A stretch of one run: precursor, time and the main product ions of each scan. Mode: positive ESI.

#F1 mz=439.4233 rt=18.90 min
[203.1056,42], [250.1769,33], [251.1597,37], [281.1265,70], [303.2276,64], [315.1573,56], [315.2272,203], [327.0760,82], [329.2429,86], [333.2378,155], [339.2045,42], [351.2036,247], [369.1761,52], [376.3163,75], [383.1383,105], [401.2996,37], [403.3135,999], [421.2702,31]

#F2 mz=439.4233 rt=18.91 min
[250.1492,37], [315.1292,62], [327.2732,42], [351.1798,143], [352.2675,74], [365.1676,38], [369.1532,64], [376.2817,60], [383.1848,136], [403.2874,999], [404.2894,61], [421.2854,192], [422.3389,256]

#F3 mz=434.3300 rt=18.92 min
[124.9994,55], [184.0726,59], [263.1606,54], [333.2385,948], [334.2414,244], [363.2489,181], [364.2518,48], [403.3161,81], [415.3162,75], [434.3314,999]

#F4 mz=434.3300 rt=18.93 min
[333.2151,999], [334.1910,351], [363.2240,668], [364.2314,243], [403.3035,122], [404.2925,74], [415.2935,157], [416.3054,129]

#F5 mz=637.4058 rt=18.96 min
[188.0283,32], [203.0497,92], [259.1151,999], [260.0922,49], [581.3283,167]

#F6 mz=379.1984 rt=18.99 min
[195.0693,38], [210.1744,37], [219.2350,48], [252.0250,43], [267.1818,35], [299.2164,31], [323.1391,999], [333.2655,52], [343.2209,329], [344.2101,73], [346.1818,87], [347.1851,256], [351.1885,120], [361.2209,428], [362.1762,75]

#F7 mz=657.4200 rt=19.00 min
[259.0732,53], [260.1107,47], [299.1904,47], [317.0747,44], [340.3058,34], [341.2586,100], [537.2830,48], [583.3802,75], [597.4763,98], [600.3566,44], [601.3843,196], [602.4932,32], [611.4507,71], [621.3907,50], [622.4250,38], [623.3501,61], [627.4283,108], [638.8852,205], [639.4897,999], [640.4059,288], [648.5674,67], [657.4131,255]

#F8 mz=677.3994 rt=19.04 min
[184.0152,15], [377.2056,8], [617.4222,204], [621.3994,9], [659.3596,24], [660.4112,273], [661.0778,11], [677.4071,999]

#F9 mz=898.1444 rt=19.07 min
[339.9640,109], [524.0835,999], [542.0986,94], [881.0287,107]

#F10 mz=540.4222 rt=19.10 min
[149.0420,29], [195.0823,270], [225.0452,56], [270.2290,33], [281.1165,695], [282.1582,28], [342.1973,53], [358.1992,783], [492.4819,35], [496.4034,34], [522.3729,320], [523.4007,161], [540.4277,999]

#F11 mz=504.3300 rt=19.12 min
[251.0456,999], [252.0489,484], [377.1856,223], [378.1885,318], [504.3358,174]

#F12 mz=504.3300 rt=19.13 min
[251.0098,140], [252.0036,45], [377.1725,999], [378.1567,676]

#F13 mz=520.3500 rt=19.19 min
[184.0153,49], [283.0927,31], [377.1181,271], [397.2537,97], [493.3241,38], [502.3627,96], [503.3223,999]

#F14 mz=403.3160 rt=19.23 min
[251.1118,306], [303.1880,95], [311.2010,33], [315.1907,280], [321.2019,45], [333.2173,999], [343.2072,39], [347.1526,134], [385.2289,196]

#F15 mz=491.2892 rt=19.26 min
[183.0337,88], [193.1180,162], [221.0654,365], [239.0914,261], [389.1943,31], [391.2104,39], [399.1994,38], [417.1751,250], [435.2029,999], [447.2939,150], [455.2491,168], [473.2637,696]

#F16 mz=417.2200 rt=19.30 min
[119.0328,164], [120.0079,113], [288.2541,156], [289.2404,72], [297.0738,59], [329.1288,36], [333.1354,57], [336.2826,51], [343.2119,74], [347.2106,45], [354.3000,268], [361.1388,999], [387.2308,30], [389.2003,50], [399.2019,400]

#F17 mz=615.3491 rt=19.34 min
[259.1049,264], [340.3445,31], [341.2828,40], [395.1986,45], [409.2477,41], [415.1594,43], [416.1812,74], [503.2231,55], [517.3979,32], [555.4283,36], [559.2368,194], [569.3651,33], [571.5060,30], [579.4410,54], [580.3260,72], [585.4279,77], [597.2815,999], [598.3028,511], [599.0734,45], [606.1713,42], [607.0444,36]

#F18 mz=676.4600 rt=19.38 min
[119.0850,534], [120.0884,147], [133.0642,87], [184.0725,999], [324.1910,31]

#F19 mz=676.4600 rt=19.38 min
[183.9890,146], [529.2914,48], [545.2568,90], [546.2651,489], [547.3119,533], [563.3862,42], [564.2587,161], [585.3405,133], [601.4101,49], [602.3778,395], [603.3486,999], [641.4380,294], [658.4931,134], [659.4110,860]

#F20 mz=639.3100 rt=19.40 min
[219.1731,720], [259.1675,31], [260.1714,32], [337.0220,89], [338.0252,66], [339.0264,38], [365.1944,34], [393.0842,100], [394.0874,142], [395.0898,86], [469.1149,33], [470.1184,74], [471.1201,56], [525.1775,117], [526.1812,435], [527.1836,479], [527.2977,128], [581.2405,63], [582.2435,637], [583.2463,999], [583.3591,219], [639.3100,92]

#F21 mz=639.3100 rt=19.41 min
[526.2614,38], [527.3218,39], [581.7176,306], [582.3453,999], [583.2148,439]

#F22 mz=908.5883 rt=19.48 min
[272.3247,161], [283.0475,126], [369.1107,144], [460.1195,124], [568.5962,137], [648.5552,350], [680.4099,113], [718.2840,126], [723.5308,189], [750.4598,122], [817.5573,149], [831.7639,117], [835.6411,142], [838.2870,131], [848.5392,178], [849.4446,124], [852.6029,246], [872.5842,349], [873.6217,176], [880.3606,141], [890.4742,999], [891.6030,752]

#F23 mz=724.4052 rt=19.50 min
[259.1437,45], [361.2826,218], [364.2441,999], [457.2734,86], [473.2601,72], [583.5202,67], [626.5848,85], [637.4006,112], [647.3950,53], [664.5214,57], [668.3918,90], [674.3134,37], [675.4253,97], [678.4642,39], [681.5366,67], [688.2528,46], [689.4840,70], [690.5660,110], [692.5125,99], [694.3708,126], [706.4921,531], [707.4767,671]

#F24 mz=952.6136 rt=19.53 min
[397.2672,184], [594.6996,173], [602.5924,152], [617.6719,148], [661.5075,216], [686.3994,143], [717.2527,174], [811.6798,143], [829.4536,232], [834.6035,169], [862.5045,163], [864.3573,218], [867.5541,386], [868.5379,210], [896.6714,169], [908.5838,337], [911.6550,149], [912.5754,198], [917.6271,347], [930.3583,142], [934.5456,999], [935.5952,298]

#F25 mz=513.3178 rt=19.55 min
[135.0100,112], [173.0353,66], [191.0171,212], [209.0374,999], [221.0564,119], [241.0856,58], [265.1169,400], [288.2471,59], [341.1302,484], [399.2597,73], [415.2452,177], [421.2052,150], [439.2742,59], [457.1762,298], [467.2640,115], [469.3425,201], [470.3026,54], [477.2913,101], [494.4084,138], [495.3234,531], [496.3454,270], [504.2248,60]

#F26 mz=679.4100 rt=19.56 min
[184.0024,7], [401.1892,10], [619.4262,19], [623.2629,8], [649.3969,7], [661.4021,38], [662.4449,216], [679.4041,999]

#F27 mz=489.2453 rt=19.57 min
[250.9761,50], [307.1391,46], [340.2957,68], [341.2991,51], [359.1339,78], [363.1121,205], [377.1442,229], [400.1902,39], [400.9997,41], [415.1504,164], [419.3029,36], [433.1937,999], [443.3843,34], [453.2867,262], [457.1428,34], [470.5042,43], [471.2761,427], [472.2896,87], [480.6724,125]

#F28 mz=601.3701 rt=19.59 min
[263.1837,42], [313.2934,42], [319.2898,65], [333.2584,36], [335.0523,45], [341.2587,129], [345.1304,48], [351.2339,120], [381.1967,41], [395.3051,47], [480.9207,270], [527.4971,48], [529.3746,344], [545.2869,215], [555.3143,37], [565.4551,102], [566.3888,56], [571.3234,999], [583.3612,491], [584.3816,344], [592.8469,297], [593.5444,122]

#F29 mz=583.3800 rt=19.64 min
[219.1427,999], [526.2027,161], [527.2014,947], [527.8823,53], [565.4008,33]

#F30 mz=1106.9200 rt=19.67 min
[309.2548,255], [609.3426,201], [659.2197,216], [676.2725,206], [736.4387,169], [779.4133,201], [797.3061,199], [819.4800,206], [906.6239,181], [911.5588,224], [959.4750,168], [985.6914,174], [989.5585,248], [1006.8654,201], [1015.6567,319], [1017.0503,258], [1021.5446,317], [1022.5469,224], [1061.5208,219], [1063.8816,256], [1088.5818,613], [1089.6810,999]

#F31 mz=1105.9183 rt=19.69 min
[573.6729,199], [613.4078,183], [689.5235,197], [770.4642,315], [778.5640,279], [834.5444,206], [859.5153,412], [924.5493,204], [958.6431,250], [969.4833,250], [976.5228,239], [999.9156,306], [1021.7200,308], [1024.8407,245], [1043.6917,381], [1045.5284,363], [1049.5709,572], [1067.5353,193], [1087.6503,999], [1088.6267,878], [1089.6575,230], [1091.1791,268]

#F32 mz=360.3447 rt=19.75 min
[122.0802,30], [255.2140,118], [298.2825,194], [304.2481,985], [304.8839,64], [324.3174,31], [342.2727,253], [360.3409,999]

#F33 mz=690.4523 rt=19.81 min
[184.0494,37], [505.1760,68], [543.3777,109], [561.2964,979], [599.3481,297], [616.1660,42], [617.3223,999], [655.4732,75], [672.6008,90], [673.4537,169], [681.6296,180]

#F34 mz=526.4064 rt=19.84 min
[211.0272,59], [267.0969,43], [326.1465,77], [344.1573,999], [345.1607,35], [365.1554,31], [385.2274,208], [469.1031,39], [470.1064,187], [471.1471,84], [508.3190,148], [509.3566,89]

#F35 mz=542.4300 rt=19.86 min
[195.0805,194], [196.0778,144], [197.0967,37], [281.1271,333], [282.1376,416], [283.1283,140], [341.1992,32], [358.2114,561], [359.2036,999], [360.2249,462], [523.4800,42], [524.4005,62], [525.3227,71], [542.4313,544]

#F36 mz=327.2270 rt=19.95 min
[135.0073,54], [177.1359,54], [211.1914,83], [215.0614,75], [239.1436,50], [243.1986,57], [245.0827,66], [250.9501,239], [253.1387,73], [257.1233,65], [267.2065,78], [269.1923,52], [271.0844,634], [281.1863,163], [283.1466,87], [284.3382,58], [285.1506,185], [291.1878,99], [299.1665,205], [308.2553,82], [309.1579,999], [310.2484,66]

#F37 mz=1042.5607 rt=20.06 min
[289.0962,179], [493.2375,463], [573.2936,122], [737.4351,33], [777.3826,999], [857.5203,232], [909.4943,39], [927.4213,50], [1025.5187,118]

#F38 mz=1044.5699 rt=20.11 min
[289.2208,195], [290.1627,99], [493.2524,203], [494.2490,371], [495.2507,175], [573.4918,67], [574.4486,121], [575.3524,76], [777.4872,137], [778.4366,604], [779.5083,999], [817.5377,36], [858.6125,128], [859.5944,371], [911.5526,124], [929.4409,93], [971.5784,40], [982.6035,39], [1000.6918,38], [1009.6112,41], [1026.6998,225], [1027.6501,262]

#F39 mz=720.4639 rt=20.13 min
[183.9994,999], [259.1216,79], [341.2319,48], [535.4538,187], [543.2677,84], [579.4368,129], [581.4395,53], [599.2596,127], [614.4464,100], [617.2711,62], [622.5665,62], [637.5057,513], [655.4131,536], [660.4650,122], [664.3443,56], [674.5608,91], [677.5172,50], [684.5047,461], [685.4827,119], [690.3019,95], [702.4506,635], [703.4388,324]

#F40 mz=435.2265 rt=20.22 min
[305.0739,46], [323.0971,190], [361.1568,257], [379.1303,999], [379.7375,45], [417.1740,150]

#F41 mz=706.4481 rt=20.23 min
[183.9915,999], [184.8854,52], [291.2490,46], [379.3167,39], [441.3832,54], [521.2789,146], [559.3427,133], [573.0972,33], [577.2697,517], [615.4168,199], [633.2653,168], [636.5364,43], [646.4851,68], [648.5065,34], [660.4199,47], [670.4377,114], [671.3972,150], [676.4879,33], [678.5782,40], [688.3616,411], [689.3649,489], [697.4922,76]

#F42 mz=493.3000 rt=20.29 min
[183.9984,229], [324.1754,46], [325.1543,30], [380.1340,60], [381.1448,58], [418.2133,37], [419.1994,34], [435.2475,49], [436.2173,439], [437.2178,999], [475.3054,38], [476.2642,35]

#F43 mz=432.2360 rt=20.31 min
[270.2531,61], [273.2112,151], [288.2435,49], [289.1214,270], [316.2555,33], [320.8952,87], [322.8917,68], [331.2396,37], [349.2275,150], [350.2769,73], [361.2351,71], [362.2487,32], [376.2247,97], [386.3510,35], [387.2303,44], [397.2647,42], [403.3349,49], [404.2785,39], [413.3866,69], [414.3148,286], [415.2372,999], [415.9338,38]

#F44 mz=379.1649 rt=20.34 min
[165.0089,36], [251.0185,103], [267.0052,51], [305.0353,106], [309.0348,190], [319.1026,60], [323.0620,999], [333.1296,51], [343.1320,82], [361.1334,515], [362.1433,32]

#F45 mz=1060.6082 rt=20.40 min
[251.1643,63], [265.2121,79], [493.3520,32], [535.3575,161], [549.3766,301], [777.5623,80], [819.4626,883], [833.4695,999], [1024.6572,55], [1042.8160,82], [1043.6493,206]

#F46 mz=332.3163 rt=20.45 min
[86.1178,35], [88.0736,41], [122.0086,999], [236.1025,48], [238.0394,30], [240.2046,391], [261.1341,44], [270.2491,119], [271.2074,47], [272.1366,31], [276.1564,61], [284.2290,776], [296.2158,49], [313.2365,82], [314.2072,714], [315.2482,74]

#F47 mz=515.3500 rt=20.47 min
[386.1608,41], [441.2394,281], [442.2341,999], [459.2318,44], [497.2414,67], [498.2600,135]

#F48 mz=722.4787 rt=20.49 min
[177.0197,999], [221.0311,32], [291.1887,69], [309.1273,32], [335.2248,44], [662.4703,123], [704.4592,57], [705.4748,619]

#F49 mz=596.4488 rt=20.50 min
[140.9812,31], [237.0784,64], [281.1010,206], [293.1273,37], [337.1781,999], [414.2210,309], [578.3382,105], [579.3257,42]

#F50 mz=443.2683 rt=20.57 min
[288.2601,86], [317.2143,34], [369.1689,48], [386.2147,41], [387.1940,999], [388.1845,136], [424.3341,47], [425.2584,309], [426.2418,51]

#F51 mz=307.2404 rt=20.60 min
[145.0583,195], [195.0514,156], [201.1123,609], [251.0355,999], [289.2082,61], [290.2191,37]

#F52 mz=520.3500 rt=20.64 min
[183.9960,55], [377.0981,52], [379.2585,66], [464.2437,34], [485.2577,177], [502.3431,176], [503.3075,999], [511.5737,30]

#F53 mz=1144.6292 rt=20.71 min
[289.1663,37], [325.1872,41], [457.2962,44], [493.3077,49], [573.3444,48], [595.3979,157], [609.4141,48], [741.4907,76], [777.4968,41], [839.3906,147], [857.4629,256], [879.4761,578], [909.5479,132], [1011.4774,36], [1029.6052,72], [1126.7473,78], [1127.6110,999], [1128.5151,33]

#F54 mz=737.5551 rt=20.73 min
[184.0858,85], [263.2768,267], [453.2380,113], [475.4576,82], [552.3911,145], [639.4292,262], [652.1157,77], [677.4182,134], [679.5145,202], [681.4774,208], [691.3926,86], [693.4540,86], [694.4528,83], [695.3287,83], [701.4461,195], [702.3790,187], [707.4333,86], [711.6416,95], [719.5127,999], [720.5198,884], [721.3568,117], [729.2548,117]

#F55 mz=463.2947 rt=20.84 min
[351.1466,45], [389.1883,621], [407.2153,999], [445.2749,543]

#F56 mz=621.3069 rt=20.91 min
[565.2401,581], [566.2442,116], [603.4395,23], [621.3023,999]

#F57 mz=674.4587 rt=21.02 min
[183.9738,105], [465.3408,106], [489.3233,77], [529.3367,479], [533.3235,144], [545.1894,457], [548.4814,65], [576.4655,126], [583.3293,108], [596.6627,84], [600.7172,199], [601.3435,608], [615.3008,82], [618.2258,105], [631.3173,91], [636.5689,69], [638.3540,100], [639.3228,305], [656.2767,866], [657.3129,999], [657.9799,99], [665.4769,79]

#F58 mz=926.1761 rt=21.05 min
[339.9537,81], [552.1174,999], [570.1077,103], [665.5143,32], [909.0334,108]

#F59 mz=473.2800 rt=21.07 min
[311.1326,319], [323.1247,64], [389.1949,999], [389.8093,41], [399.2018,85], [417.1989,265], [455.2621,261]

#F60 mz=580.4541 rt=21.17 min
[265.1034,47], [321.1639,999], [322.1412,36], [525.1956,168], [562.3866,64]

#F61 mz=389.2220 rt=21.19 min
[100.9830,61], [129.0202,688], [263.0987,62], [269.1522,81], [270.2008,96], [279.1925,55], [298.2532,192], [299.2303,74], [314.2457,59], [315.1652,833], [316.1558,63], [319.1488,78], [332.2530,529], [333.1375,999], [334.2035,68], [343.2540,161], [351.2456,66], [353.2316,135], [361.2336,71], [370.2678,255], [371.2145,712], [372.2744,99]

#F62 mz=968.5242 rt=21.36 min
[289.2291,60], [419.2577,93], [573.4193,273], [625.4296,33], [703.3649,999], [759.4243,36], [817.4597,270], [821.5916,40], [835.4956,65], [839.6524,44], [846.9722,34], [851.9217,47], [853.4115,37], [857.4956,496], [932.6243,32], [933.5154,56], [939.4658,37], [950.5337,314], [951.5483,570]

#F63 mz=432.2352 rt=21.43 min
[98.9838,999], [171.1369,866], [172.1405,575], [179.0661,163], [184.0720,176], [249.1441,343], [270.2783,343], [271.2800,250], [279.1553,915], [280.1585,307], [298.3076,198], [312.2924,143], [316.3192,300], [331.2221,809], [332.2242,285], [349.2341,179], [361.2674,204], [362.0216,138], [376.2094,383], [403.3159,785], [404.3170,424], [414.3297,155]

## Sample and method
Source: Homo sapiens
Acquired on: LTQ Orbitrap Velos
Preparation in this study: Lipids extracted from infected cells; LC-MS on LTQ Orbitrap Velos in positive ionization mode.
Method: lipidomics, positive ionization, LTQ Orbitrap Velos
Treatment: icSARS-CoV infection
Strain: 2B4
Time: 72 h post-infection
Dose: MOI 5
Material: cells
Title: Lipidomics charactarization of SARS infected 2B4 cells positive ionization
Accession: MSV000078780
